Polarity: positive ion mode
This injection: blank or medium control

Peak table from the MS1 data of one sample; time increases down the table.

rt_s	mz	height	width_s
1363	272.222	6.6e3	24
1365	141.051	5.3e4	265
1365	125.038	4.0e4	413
1365	275.090	1.9e4	39
1365	419.315	1.7e4	212
1365	179.064	1.1e4	28
1365	82.014	9.3e3	35
1365	171.993	7.2e3	9
1365	133.086	6.4e3	13
1367	235.137	3.0e4	236
1367	210.170	9.9e3	17
1367	126.103	9.4e3	28
1369	97.992	4.7e4	24
1369	291.068	1.8e4	104
1369	290.034	1.6e4	114
1369	274.057	1.6e4	127
1369	280.121	1.2e4	41
1369	166.144	1.1e4	43
1369	124.044	1.1e4	13
1369	78.956	9.1e3	13
1371	102.055	4.0e4	467
1373	122.081	8.9e4	85
1375	405.199	2.9e4	12
1375	155.070	2.7e4	155
1375	161.096	2.3e4	14
1375	141.091	2.3e4	36
1375	353.206	2.1e4	12
1375	185.154	2.0e4	48
1375	101.060	1.9e4	72
1375	167.143	1.8e4	16
1375	223.169	1.7e4	22
1375	269.211	1.5e4	72
1375	115.076	1.3e4	22
1377	173.081	9.8e4	467
1377	400.243	9.5e4	14
1377	339.264	7.2e4	10
1377	383.217	7.2e4	14
1377	227.200	6.3e4	14
1377	243.218	3.9e4	12
1377	137.096	3.6e4	22
1377	293.222	3.5e4	10
1377	195.138	3.2e4	18
1377	365.206	3.1e4	10
1377	261.159	3.0e4	18
1377	262.164	2.9e4	28
1377	327.008	2.8e4	106
1377	213.148	2.7e4	20
1377	225.196	2.5e4	18
1377	304.248	2.5e4	151
1377	213.185	2.3e4	32
1377	342.217	2.2e4	8
1377	299.280	2.2e4	8
1377	277.154	2.1e4	8
1377	324.216	2.1e4	26
1377	213.196	2.0e4	8
1377	460.268	1.9e4	10
1377	221.126	1.9e4	8
1377	107.071	1.9e4	214
1377	177.054	1.9e4	24
1377	336.180	1.8e4	10
1377	135.117	1.7e4	24
1377	284.196	1.5e4	18
1377	143.107	1.3e4	71
1377	151.112	1.2e4	172
1379	200.164	1.1e5	14
1379	173.136	1.1e5	177
1379	279.159	1.0e5	168
1379	241.191	9.8e4	10
1379	163.133	8.5e4	330
1379	214.180	7.6e4	14
1379	212.164	7.4e4	14
1379	213.160	7.3e4	12
1379	123.081	6.7e4	16
1379	273.253	6.0e4	12
1379	190.050	5.8e4	48
1379	186.149	5.6e4	18
1379	272.233	5.2e4	10
1379	210.041	4.5e4	10
1379	192.138	4.4e4	57
1379	123.117	3.8e4	18
1379	117.070	3.7e4	14
1379	243.206	3.6e4	12
1379	205.086	3.6e4	37
1379	200.128	3.5e4	22
1379	185.128	3.5e4	16
1379	127.112	3.5e4	64
1379	243.149	3.5e4	10
1379	257.222	3.4e4	10
1379	253.191	3.4e4	12
1379	287.099	3.3e4	14
1379	244.227	3.3e4	14
1379	288.253	3.2e4	12
1379	187.144	3.1e4	18
1379	245.097	3.0e4	8
1379	258.206	2.8e4	16
1379	269.222	2.7e4	10
1379	329.005	2.7e4	130
1379	286.248	2.6e4	10
1379	281.222	2.6e4	8
1379	258.242	2.5e4	12
1379	257.164	2.5e4	8
1379	183.138	2.4e4	20
1379	272.258	2.4e4	12
1379	211.169	2.3e4	16
1379	262.237	2.2e4	10
1379	432.237	2.2e4	8
1379	139.112	2.2e4	40
1379	163.123	2.2e4	48
1379	294.206	2.2e4	10
1379	275.175	2.1e4	12
1379	190.144	2.1e4	22
1379	242.211	2.0e4	12
1379	197.154	2.0e4	24
1379	230.186	2.0e4	8
1379	95.086	1.8e4	45
1379	286.237	1.8e4	24
1379	121.029	1.8e4	16
1379	211.133	1.7e4	24
1379	185.117	1.7e4	198
1379	256.227	1.7e4	12
1379	169.122	1.7e4	56
1379	370.233	1.7e4	10
1379	229.143	1.4e4	27
1381	125.071	1.3e5	54
1381	154.123	1.1e5	22
1381	173.117	1.1e5	229
1381	217.191	8.7e4	36
1381	183.078	8.1e4	340
1381	238.180	7.7e4	12
1381	152.107	6.9e4	22
1381	198.149	6.0e4	69
1381	155.107	5.9e4	50
1381	91.055	5.3e4	18
1381	173.165	5.2e4	18
1381	226.083	5.0e4	8
1381	182.154	5.0e4	20
1381	118.065	4.4e4	36
1381	196.133	4.4e4	69
1381	230.175	4.0e4	18
1381	193.134	4.0e4	22
1381	222.149	3.8e4	20
1381	249.206	3.8e4	119
1381	235.180	3.8e4	12
1381	168.138	3.8e4	52
1381	216.099	3.5e4	10
1381	278.211	3.1e4	10
1381	153.091	3.0e4	22
1381	115.123	3.0e4	24
1381	231.062	2.9e4	12
1381	198.185	2.7e4	24
1381	220.169	2.7e4	20
1381	253.179	2.6e4	45
1381	181.122	2.5e4	52
1381	125.096	2.3e4	28
1381	184.133	2.0e4	109
1381	121.101	2.0e4	26
1381	216.159	2.0e4	22
1381	236.164	2.0e4	22
1381	70.066	1.9e4	128
1381	206.154	1.9e4	22
1381	186.185	1.9e4	14
1381	216.196	1.8e4	12
1381	241.216	1.8e4	20
1381	228.159	1.7e4	12
1381	171.138	1.7e4	103
1381	330.169	1.7e4	20
1381	227.139	1.6e4	73
1381	204.138	1.5e4	12
1381	197.128	1.5e4	14
1381	159.121	1.5e4	20
1381	111.081	1.3e4	20
1381	127.075	1.3e4	48
1383	247.180	1.0e5	10
1383	358.201	9.2e4	14
1383	230.248	8.7e4	16
1383	194.154	6.0e4	22
1383	209.165	5.0e4	14
1383	180.138	4.1e4	22
1383	196.170	3.6e4	16
1383	144.138	3.3e4	80
1383	208.169	3.0e4	16
1383	182.118	2.9e4	26
1383	224.201	2.9e4	10
1383	327.078	2.8e4	14
1383	280.169	2.7e4	12
1383	166.123	2.6e4	28
1383	252.159	2.4e4	10
1383	139.075	2.3e4	38
1383	330.263	2.2e4	16
1383	162.128	2.0e4	22
1383	132.081	1.8e4	24
1383	227.164	1.7e4	18
1383	226.216	1.6e4	12
1383	198.062	1.6e4	30
1383	183.101	1.6e4	20
1383	250.180	1.5e4	8
1383	159.157	1.5e4	85
1383	210.196	1.4e4	14
1383	199.133	1.4e4	309
1385	169.133	8.6e4	24
1385	116.107	7.8e4	810
1385	150.091	6.8e4	41
1385	139.123	6.0e4	30
1385	226.180	5.0e4	16
1385	279.093	4.9e4	14
1385	210.185	4.2e4	18
1385	142.123	3.4e4	145
1385	172.169	3.0e4	18
1385	191.164	3.0e4	210
1385	209.153	2.7e4	30
1385	128.143	2.4e4	63
1385	119.086	2.3e4	24
1385	163.087	2.3e4	16
1385	170.154	2.1e4	36
1385	222.185	1.8e4	10
1385	391.283	1.8e4	62
1385	326.280	1.8e4	12
1385	134.096	1.7e4	36
1385	122.060	1.6e4	120
1385	197.117	1.4e4	32
1385	140.011	1.3e4	96
1387	136.112	1.2e5	28
1387	126.055	9.4e4	327
1387	256.263	8.8e4	12
1387	109.076	6.9e4	89
1387	151.087	5.2e4	24
1387	431.384	4.8e4	12
1387	249.196	3.9e4	14
1387	284.294	3.8e4	10
1387	244.191	3.8e4	24
1387	241.094	1.9e4	22
1387	236.201	1.8e4	12
1387	310.310	1.7e4	12
1387	163.075	1.5e4	30
1389	156.138	9.0e4	98
1389	127.061	8.2e4	34
1389	259.105	6.0e4	10
1389	136.076	5.1e4	69
1389	164.107	4.0e4	57
1389	154.990	3.6e4	32
1389	150.128	2.2e4	102
1389	336.325	2.1e4	14
1389	254.247	1.9e4	12
1389	111.067	1.6e4	34
1389	127.050	1.3e4	36
1389	133.134	1.3e4	91
1389	145.076	1.2e4	32
1389	143.107	1.1e4	14
1391	383.399	4.1e4	16
1391	170.997	3.6e4	83
1391	181.170	3.6e4	12
1391	158.096	2.8e4	59
1391	336.094	2.0e4	14
1391	203.067	1.7e4	12
1391	167.154	1.4e4	12
1391	127.095	1.3e4	44
1391	212.128	9.5e3	14
1393	76.076	1.2e5	106
1393	355.368	2.3e4	10
1393	186.041	1.3e4	8
1393	216.123	1.1e4	10
1395	368.063	5.2e4	12
1395	265.003	3.7e4	14
1395	179.064	1.5e4	107
1395	196.017	1.4e4	36
1395	105.070	1.2e4	34
1397	296.045	8.3e4	16
1397	274.273	5.7e4	18
1397	292.014	4.5e4	14
1397	268.014	4.4e4	18
1397	182.096	3.4e4	12
1397	246.242	3.2e4	14
1397	155.154	1.9e4	75
1397	251.154	1.8e4	317
1397	228.159	1.3e4	28
1397	126.076	1.0e4	18
1399	113.091	4.3e4	48
1399	218.211	3.8e4	12
1399	184.170	2.0e4	30
1399	231.134	1.4e4	53
1401	610.183	3.3e4	93
1401	146.060	3.2e4	22
1401	337.078	3.0e4	14
1401	156.040	2.1e4	70
1401	198.128	1.3e4	10
1403	158.986	7.6e4	122
1403	164.971	4.2e4	150
1403	185.092	1.5e4	42
1403	115.964	1.5e4	14
1403	401.247	1.4e4	38
1403	191.128	1.3e4	10
1405	169.002	9.0e4	132
1405	266.232	1.8e4	133
1405	126.103	1.6e4	38
1405	149.060	1.0e4	22
1405	124.097	9.1e3	16
1407	196.118	1.8e4	109
1407	549.150	1.5e4	8
1407	120.081	1.5e4	136
1407	685.203	1.4e4	16
1407	168.113	1.2e4	16
1407	220.133	9.7e3	22
1409	153.970	1.9e4	113
1409	168.007	1.7e4	138
1409	144.081	1.5e4	46
1409	178.086	1.2e4	28
1411	210.028	1.2e5	158
1411	84.058	4.5e4	51
1411	196.001	2.6e4	101
1411	166.966	1.9e4	85
1411	179.056	1.9e4	51
1411	133.076	1.7e4	119
1411	705.474	1.5e4	22
1411	110.105	1.1e4	12
1413	198.017	9.9e4	117
1413	183.017	9.6e4	107
1413	207.159	6.5e4	99
1413	171.102	1.2e4	30
1413	142.097	9.2e3	12
1415	313.079	5.0e4	18
1415	403.100	2.6e4	46
1415	169.076	1.6e4	24
1415	308.100	1.4e4	16
1415	145.097	1.2e4	34
1415	199.108	1.1e4	30
1415	272.185	8.6e3	32
1417	95.024	9.5e4	42
1417	180.982	8.8e4	146
1417	196.995	6.5e4	178
1417	155.056	2.3e4	50
1417	684.202	1.8e4	101
1417	229.118	1.7e4	26
1417	205.086	1.2e4	16
1417	142.061	1.2e4	22
1417	243.082	1.2e4	20
1417	172.129	1.1e4	14
1419	155.107	4.3e4	69
1419	710.517	3.6e4	32
1419	199.015	1.8e4	56
1419	185.007	1.6e4	144
1419	286.237	1.4e4	10
1419	199.133	1.2e4	20
1419	210.134	1.1e4	16
1419	213.094	1.1e4	47
1419	78.723	8.2e3	10
1421	127.061	6.5e4	20
1421	664.456	4.5e4	24
1421	198.008	3.2e4	107
1421	182.979	1.6e4	134
1421	210.149	1.5e4	18
1421	166.999	1.4e4	50
1421	186.028	1.2e4	46
1421	154.986	9.4e3	26
1423	183.992	6.5e4	146
1423	250.024	1.5e4	91
1423	386.074	1.3e4	20
1423	171.145	9.3e3	34
1423	124.039	8.9e3	16
1423	83.000	8.4e3	18
1425	709.514	1.2e5	35
1425	208.015	4.2e4	59
1425	204.051	1.4e4	18
1425	235.180	1.4e4	30
1425	126.074	1.2e4	28
1425	208.007	1.2e4	19
1425	228.232	1.0e4	14
1425	183.101	9.4e3	10
1427	663.452	9.3e4	40
1427	198.994	1.7e4	186
1427	206.008	1.6e4	61
1427	140.986	1.4e4	67
1427	138.103	1.3e4	16
1427	151.970	1.2e4	34
1427	694.494	1.2e4	18
1427	214.002	1.1e4	40
1427	147.092	9.6e3	16
1427	139.983	9.5e3	55
1427	151.081	8.7e3	18
1427	215.102	8.2e3	16
1429	196.013	8.0e4	150
1429	162.984	7.8e4	73
1429	212.024	5.5e4	120
1429	166.980	3.4e4	43
1429	193.143	2.8e4	140
1429	172.975	2.6e4	51
1429	125.096	1.5e4	44
1429	140.070	1.4e4	53
1429	234.185	1.3e4	12
1429	223.169	1.0e4	20
1429	200.147	8.8e3	16
1431	224.185	4.1e4	104
1431	160.984	1.7e4	66
1431	217.007	1.3e4	67
1431	262.143	1.3e4	18
1431	206.154	1.2e4	26
1431	134.096	1.2e4	22
1431	139.061	1.1e4	32
1431	119.061	9.8e3	37
1433	324.047	2.6e4	22
1433	196.108	1.6e4	38
